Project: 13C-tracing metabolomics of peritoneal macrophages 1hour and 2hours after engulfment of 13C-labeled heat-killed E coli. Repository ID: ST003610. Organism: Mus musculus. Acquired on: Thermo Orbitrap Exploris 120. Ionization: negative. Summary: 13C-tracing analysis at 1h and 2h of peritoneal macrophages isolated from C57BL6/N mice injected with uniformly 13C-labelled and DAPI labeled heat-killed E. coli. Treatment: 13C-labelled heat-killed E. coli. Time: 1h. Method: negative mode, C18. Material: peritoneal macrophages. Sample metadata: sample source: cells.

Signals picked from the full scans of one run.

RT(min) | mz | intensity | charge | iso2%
3.53 | 83.025 | 3.9e5 | - | -
3.53 | 459.255 | 1.4e5 | - | -
3.53 | 185.075 | 1.2e5 | - | -
3.53 | 753.589 | 1.2e5 | - | -
3.54 | 565.245 | 1.2e5 | - | -
3.54 | 615.567 | 3.7e5 | - | -
3.54 | 341.223 | 2.6e5 | - | -
3.54 | 367.246 | 2.1e5 | - | -
3.54 | 493.188 | 1.2e5 | - | -
3.54 | 248.582 | 1.2e5 | - | -
3.54 | 705.572 | 1.1e5 | - | -
3.54 | 407.061 | 7.8e4 | - | -
3.54 | 125.900 | 7.6e4 | - | -
3.54 | 588.359 | 7.5e4 | - | -
3.55 | 445.372 | 6.0e5 | - | -
3.55 | 567.536 | 4.8e5 | 1 | -
3.55 | 509.342 | 2.4e5 | - | -
3.55 | 116.926 | 2.0e5 | - | -
3.55 | 68.174 | 1.6e5 | - | -
3.55 | 329.270 | 1.6e5 | - | -
3.55 | 777.564 | 1.3e5 | - | -
3.55 | 70.816 | 1.2e5 | - | -
3.55 | 345.174 | 1.1e5 | - | -
3.55 | 395.239 | 9.6e4 | - | -
3.55 | 782.498 | 9.3e4 | - | -
3.55 | 276.054 | 4.5e5 | 1 | -
3.55 | 589.469 | 3.3e5 | 1 | -
3.55 | 523.350 | 2.7e5 | - | -
3.55 | 713.426 | 2.6e5 | - | -
3.55 | 479.118 | 2.2e5 | - | -
3.55 | 511.340 | 1.7e5 | - | -
3.55 | 158.871 | 1.0e5 | - | -
3.55 | 768.552 | 7.9e4 | - | -
3.55 | 89.024 | 7.8e4 | - | -
3.55 | 740.539 | 7.6e4 | - | -
3.55 | 757.657 | 5.0e5 | 1 | 25
3.55 | 715.423 | 1.3e5 | - | -
3.55 | 112.015 | 1.2e5 | - | -
3.55 | 365.235 | 7.4e4 | - | -
3.56 | 739.512 | 3.4e5 | - | -
3.56 | 446.375 | 1.8e5 | - | -
3.56 | 447.236 | 1.5e5 | - | -
3.56 | 160.038 | 1.5e5 | - | -
3.56 | 365.284 | 1.4e5 | - | -
3.56 | 343.220 | 1.3e5 | - | -
3.56 | 698.471 | 1.3e5 | - | -
3.56 | 691.537 | 1.0e5 | - | -
3.56 | 796.543 | 5.7e5 | - | -
3.56 | 752.588 | 4.2e5 | - | -
3.56 | 525.374 | 4.2e5 | - | -
3.56 | 157.863 | 2.5e5 | - | -
3.56 | 824.647 | 1.7e5 | - | -
3.56 | 127.341 | 1.6e5 | - | -
3.56 | 714.428 | 1.5e5 | - | -
3.56 | 268.059 | 1.3e5 | - | -
3.56 | 846.635 | 1.2e5 | - | -
3.56 | 530.301 | 7.7e4 | - | -
3.57 | 342.173 | 6.8e5 | - | -
3.57 | 349.091 | 3.7e5 | - | -
3.57 | 779.579 | 2.5e5 | - | -
3.57 | 341.044 | 1.9e5 | - | -
3.57 | 582.404 | 1.6e5 | - | -
3.57 | 381.240 | 1.6e5 | - | -
3.57 | 136.899 | 1.3e5 | - | -
3.57 | 788.524 | 1.1e5 | - | -
3.57 | 753.547 | 1.0e5 | - | -
3.57 | 392.317 | 9.9e4 | - | -
3.58 | 509.387 | 4.1e5 | - | -
3.58 | 365.280 | 3.9e5 | - | -
3.58 | 537.394 | 3.0e5 | - | -
3.58 | 806.488 | 1.1e5 | - | -
3.58 | 799.554 | 9.6e4 | - | -
3.58 | 665.317 | 9.6e4 | - | -
3.58 | 837.547 | 9.5e4 | - | -
3.58 | 639.575 | 8.7e4 | - | -
3.58 | 315.254 | 1.1e5 | - | -
3.58 | 275.049 | 8.8e4 | - | -
3.58 | 240.081 | 7.9e4 | - | -
3.59 | 309.280 | 7.7e5 | 1 | -
3.59 | 736.531 | 1.6e5 | - | -
3.59 | 402.142 | 1.5e5 | - | -
3.59 | 345.257 | 1.4e5 | - | -
3.59 | 513.302 | 9.5e4 | - | -
3.59 | 595.370 | 8.6e4 | - | -
3.59 | 255.088 | 8.6e4 | - | -
3.59 | 277.057 | 7.8e4 | - | -
3.59 | 91.317 | 1.7e5 | - | -
3.59 | 737.495 | 1.3e5 | - | -
3.59 | 725.532 | 1.1e5 | - | -
3.59 | 383.257 | 1.1e5 | - | -
3.59 | 336.966 | 1.0e5 | - | -
3.59 | 349.073 | 8.5e4 | - | -
3.60 | 572.463 | 1.3e5 | - | -
3.60 | 481.115 | 1.3e5 | - | -
3.60 | 651.516 | 1.1e5 | - | -
3.60 | 712.988 | 8.6e4 | - | -
3.60 | 524.381 | 3.5e5 | - | -
3.60 | 536.406 | 1.4e5 | - | -
3.60 | 583.398 | 1.2e5 | - | -
3.60 | 341.168 | 1.2e5 | - | -
